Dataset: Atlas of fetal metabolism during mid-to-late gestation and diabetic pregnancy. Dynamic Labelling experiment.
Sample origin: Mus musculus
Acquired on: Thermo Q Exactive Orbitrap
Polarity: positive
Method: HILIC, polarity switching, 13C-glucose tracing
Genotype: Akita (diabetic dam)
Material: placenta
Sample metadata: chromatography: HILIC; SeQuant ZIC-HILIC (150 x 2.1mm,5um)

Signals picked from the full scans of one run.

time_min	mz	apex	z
21.11	260.9422	5.7e3	-
21.11	445.1179	5.7e3	-
21.11	368.8937	5.6e3	-
21.11	360.9010	4.7e3	-
21.11	294.9172	4.7e3	-
21.11	332.1841	4.3e3	-
21.11	449.8992	4.0e3	-
21.11	314.1779	3.9e3	-
21.11	352.9701	3.7e3	-
21.11	594.8054	3.6e3	-
21.11	478.8743	3.5e3	-
21.11	193.1581	3.4e3	-
21.11	223.1683	3.4e3	-
21.11	200.1277	3.3e3	-
21.11	131.0812	2.9e3	-
21.11	317.9411	2.8e3	-
21.11	110.0965	2.7e3	-
21.16	311.9437	5.4e4	-
21.16	352.9199	5.1e4	-
21.16	274.9930	2.0e4	-
21.16	334.9094	1.1e4	-
21.16	234.9668	8.6e3	-
21.16	216.9529	6.8e3	-
21.16	262.1233	6.7e3	-
21.16	454.8545	6.2e3	-
21.16	290.9169	5.1e3	-
21.16	569.9537	4.2e3	-
21.16	663.9649	4.0e3	-
21.16	128.0816	4.0e3	-
21.16	177.0906	3.5e3	-
21.16	148.0600	3.2e3	-
21.22	438.8823	7.7e3	-
21.22	235.9637	6.2e3	-
21.22	198.9999	5.6e3	-
21.22	313.9406	5.3e3	-
21.22	471.8812	4.8e3	-
21.22	143.0699	4.4e3	-
21.22	137.0594	3.4e3	-
21.27	198.0004	8.9e4	-
21.27	233.9668	8.3e4	-
